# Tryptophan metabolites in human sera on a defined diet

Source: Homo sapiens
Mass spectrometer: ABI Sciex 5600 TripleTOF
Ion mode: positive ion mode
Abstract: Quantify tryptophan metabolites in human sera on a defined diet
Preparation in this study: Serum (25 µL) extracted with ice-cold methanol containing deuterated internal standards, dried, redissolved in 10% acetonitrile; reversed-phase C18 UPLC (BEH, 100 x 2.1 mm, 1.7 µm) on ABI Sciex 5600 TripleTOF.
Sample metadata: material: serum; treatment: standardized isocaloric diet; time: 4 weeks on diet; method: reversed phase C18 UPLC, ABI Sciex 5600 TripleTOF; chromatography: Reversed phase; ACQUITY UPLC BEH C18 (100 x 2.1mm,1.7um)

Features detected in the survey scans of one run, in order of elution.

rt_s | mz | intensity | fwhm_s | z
12 | 89.947 | 1.5e3 | 23 | -
12 | 136.075 | 1.0e3 | 9 | -
16 | 353.360 | 1.1e3 | 14 | -
37 | 110.018 | 2.5e3 | 9 | -
44 | 175.137 | 4.6e3 | 23 | 1
44 | 191.097 | 1.9e3 | 14 | 1
44 | 130.098 | 1.8e3 | 11 | -
44 | 147.127 | 1.4e3 | 11 | 1
44 | 200.062 | 1.1e3 | 16 | 1
44 | 170.110 | 8.2e2 | 11 | -
44 | 336.055 | 7.9e2 | 16 | 1
46 | 363.972 | 1.7e4 | 9 | -
46 | 219.107 | 2.2e3 | 16 | 1
46 | 104.116 | 2.2e3 | 9 | -
46 | 327.090 | 2.0e3 | 16 | -
51 | 226.976 | 5.0e4 | 14 | 1
51 | 158.980 | 3.1e4 | 14 | 1
51 | 90.984 | 1.2e4 | 14 | -
51 | 174.956 | 1.7e3 | 14 | -
51 | 106.959 | 1.3e3 | 14 | -
53 | 430.966 | 4.7e4 | 14 | -
53 | 498.963 | 3.3e4 | 11 | -
53 | 362.970 | 2.8e4 | 14 | -
53 | 242.953 | 7.4e3 | 16 | -
53 | 294.973 | 3.4e3 | 16 | 1
53 | 355.100 | 7.7e2 | 16 | -
58 | 203.073 | 1.5e5 | 7 | -
58 | 162.128 | 3.5e4 | 9 | 1
58 | 140.081 | 2.6e4 | 12 | -
58 | 114.076 | 1.1e4 | 7 | -
58 | 104.115 | 5.8e3 | 12 | -
58 | 205.079 | 3.6e3 | 9 | -
58 | 151.062 | 1.7e3 | 7 | -
60 | 144.115 | 2.5e4 | 7 | -
60 | 116.080 | 1.9e4 | 9 | -
60 | 61.043 | 1.2e4 | 7 | -
60 | 276.151 | 6.8e3 | 7 | -
60 | 70.070 | 6.5e3 | 12 | -
60 | 245.102 | 3.3e3 | 9 | -
60 | 325.152 | 2.9e3 | 7 | -
60 | 294.038 | 2.4e3 | 7 | -
60 | 309.166 | 1.9e3 | 12 | -
60 | 414.096 | 1.7e3 | 7 | -
60 | 163.076 | 1.6e3 | 7 | -
60 | 166.100 | 1.5e3 | 7 | -
60 | 241.058 | 1.1e3 | 9 | -
60 | 138.066 | 7.9e2 | 7 | -
60 | 145.063 | 7.7e2 | 7 | -
62 | 72.086 | 7.6e3 | 7 | -
67 | 54.011 | 7.0e3 | 9 | -
67 | 229.179 | 3.4e3 | 21 | 1
67 | 130.098 | 2.0e3 | 11 | 1
67 | 60.048 | 1.3e3 | 14 | -
67 | 219.121 | 1.2e3 | 7 | -
67 | 241.182 | 8.9e2 | 11 | 1
67 | 68.016 | 7.4e2 | 9 | -
69 | 169.052 | 2.6e4 | 7 | -
69 | 185.050 | 4.7e3 | 7 | -
69 | 64.002 | 4.3e3 | 9 | -
69 | 142.038 | 4.0e3 | 7 | -
71 | 79.027 | 3.1e4 | 9 | 1
71 | 137.058 | 5.3e3 | 9 | -
74 | 132.114 | 1.1e4 | 23 | -
74 | 86.103 | 1.0e4 | 23 | -
74 | 123.055 | 4.0e3 | 14 | -
74 | 147.058 | 3.3e3 | 11 | -
74 | 204.084 | 1.6e3 | 9 | -
74 | 137.092 | 1.2e3 | 18 | -
74 | 113.044 | 1.1e3 | 14 | -
74 | 148.059 | 9.4e2 | 14 | -
83 | 130.062 | 1.9e3 | 9 | 1
83 | 84.051 | 7.5e2 | 9 | -
99 | 294.189 | 7.9e2 | 18 | 1
99 | 276.176 | 7.5e2 | 18 | 1
106 | 86.066 | 1.9e3 | 11 | -
108 | 153.081 | 1.3e3 | 14 | 1
115 | 232.180 | 1.1e3 | 14 | -
129 | 209.114 | 1.0e3 | 11 | -
129 | 192.085 | 1.0e3 | 11 | 1
134 | 262.043 | 8.0e2 | 9 | -
138 | 120.090 | 6.6e4 | 7 | 1
138 | 166.102 | 6.2e4 | 7 | 1
138 | 103.062 | 6.4e3 | 7 | 1
138 | 131.061 | 2.8e3 | 7 | -
138 | 107.058 | 1.4e3 | 7 | -
140 | 149.074 | 3.0e3 | 9 | -
140 | 119.718 | 9.9e2 | 9 | -
140 | 188.086 | 8.5e2 | 9 | -
150 | 167.073 | 1.6e3 | 7 | -
150 | 247.156 | 7.6e2 | 11 | -
159 | 352.354 | 1.4e3 | 12 | -
159 | 185.101 | 1.2e3 | 12 | -
159 | 89.947 | 9.7e2 | 23 | -
166 | 100.083 | 6.7e3 | 9 | -
166 | 169.114 | 7.5e2 | 9 | -
170 | 87.087 | 2.7e3 | 7 | -
173 | 204.030 | 1.4e3 | 9 | -
184 | 188.090 | 5.4e4 | 9 | -
184 | 205.119 | 3.0e4 | 7 | -
184 | 189.094 | 1.3e4 | 7 | -
184 | 146.074 | 5.9e3 | 7 | 1
186 | 217.129 | 1.3e3 | 9 | -
193 | 159.063 | 1.1e3 | 12 | -
196 | 155.085 | 1.1e3 | 7 | -
196 | 137.072 | 9.7e2 | 9 | -
198 | 246.197 | 2.6e3 | 7 | 1
203 | 112.965 | 1.5e3 | 28 | -
205 | 130.978 | 2.1e3 | 28 | -
205 | 79.027 | 1.1e3 | 23 | -
207 | 352.354 | 4.1e3 | 7 | 1
207 | 158.134 | 1.1e3 | 16 | -
207 | 210.945 | 7.8e2 | 16 | -
209 | 181.090 | 2.0e4 | 9 | 1
212 | 195.134 | 1.2e3 | 9 | -
226 | 239.175 | 1.1e3 | 11 | -
228 | 352.355 | 1.0e3 | 18 | -
230 | 199.117 | 2.1e3 | 12 | -
230 | 114.101 | 1.2e3 | 7 | -
230 | 353.359 | 8.5e2 | 11 | -
230 | 217.129 | 7.8e2 | 16 | -
237 | 188.089 | 2.3e3 | 7 | -
242 | 114.101 | 1.2e3 | 11 | -
246 | 169.102 | 1.1e4 | 9 | -
246 | 123.091 | 5.7e3 | 9 | 1
246 | 95.092 | 1.4e3 | 14 | -
246 | 141.104 | 1.0e3 | 21 | -
249 | 173.098 | 1.1e3 | 7 | -
251 | 213.096 | 9.5e2 | 14 | -
255 | 117.945 | 8.1e2 | 30 | -
258 | 153.105 | 1.1e3 | 9 | -
258 | 211.116 | 7.5e2 | 9 | -
260 | 156.117 | 7.7e2 | 9 | -
265 | 160.148 | 9.5e2 | 16 | -
267 | 195.107 | 1.8e4 | 7 | -
267 | 196.111 | 4.9e3 | 7 | -
267 | 197.147 | 1.9e3 | 9 | -
267 | 195.932 | 8.7e2 | 23 | 1
272 | 142.136 | 1.0e3 | 11 | -
283 | 253.132 | 1.4e3 | 11 | -
283 | 213.134 | 8.9e2 | 14 | -
283 | 352.351 | 8.3e2 | 11 | -
283 | 195.120 | 7.8e2 | 16 | -
288 | 105.042 | 1.3e4 | 9 | -
288 | 217.129 | 7.9e3 | 11 | -
288 | 180.083 | 6.1e3 | 9 | -
288 | 202.068 | 4.3e3 | 9 | 1
297 | 265.146 | 3.0e3 | 7 | -
297 | 130.061 | 8.5e2 | 9 | -
299 | 209.101 | 1.7e3 | 11 | -
299 | 169.102 | 1.2e3 | 11 | -
306 | 187.115 | 7.6e3 | 11 | -
306 | 227.113 | 5.9e3 | 16 | -
308 | 120.090 | 2.1e3 | 7 | -
308 | 186.077 | 1.3e3 | 30 | -
308 | 115.973 | 9.5e2 | 11 | -
308 | 124.975 | 8.3e2 | 32 | -
311 | 195.101 | 4.7e3 | 9 | -
318 | 183.118 | 1.2e3 | 7 | -
322 | 96.968 | 2.7e3 | 44 | -
322 | 158.976 | 2.7e3 | 32 | -
322 | 391.330 | 1.1e3 | 9 | -
324 | 209.100 | 5.1e3 | 9 | -
324 | 123.091 | 2.0e3 | 9 | 1
324 | 169.103 | 1.9e3 | 9 | -
324 | 231.147 | 1.4e3 | 7 | -
324 | 141.104 | 1.0e3 | 16 | -
324 | 95.093 | 1.0e3 | 9 | -
324 | 258.047 | 1.0e3 | 7 | -
324 | 289.194 | 9.4e2 | 14 | -
324 | 187.115 | 9.4e2 | 11 | -
324 | 286.045 | 9.2e2 | 18 | -
324 | 151.089 | 9.1e2 | 9 | -
324 | 271.145 | 8.2e2 | 16 | -
329 | 175.090 | 1.3e3 | 14 | -
334 | 227.152 | 9.2e3 | 11 | 1
334 | 285.163 | 6.6e3 | 7 | -
334 | 316.097 | 2.0e3 | 14 | 1
334 | 169.102 | 1.4e3 | 12 | -
334 | 123.091 | 7.9e2 | 9 | -
336 | 170.134 | 1.4e4 | 9 | -
336 | 210.132 | 9.2e3 | 7 | -
336 | 152.121 | 3.8e3 | 7 | -
336 | 142.135 | 3.6e3 | 7 | -
336 | 153.106 | 2.9e3 | 16 | -
336 | 135.092 | 1.8e3 | 7 | -
336 | 125.107 | 1.7e3 | 7 | -
336 | 107.094 | 8.7e2 | 9 | -
341 | 211.166 | 9.3e2 | 18 | -
359 | 276.156 | 5.0e3 | 7 | -
364 | 194.135 | 1.2e4 | 9 | 1
364 | 172.150 | 1.1e4 | 9 | 1
364 | 155.122 | 9.9e3 | 9 | 1
364 | 109.110 | 5.6e3 | 9 | 1
364 | 212.148 | 1.7e3 | 9 | -
377 | 286.233 | 4.0e3 | 14 | -
380 | 201.133 | 3.2e3 | 18 | -
380 | 112.965 | 2.3e3 | 11 | -
380 | 303.212 | 1.9e3 | 14 | -
380 | 117.944 | 1.4e3 | 25 | -
380 | 89.946 | 1.2e3 | 11 | -
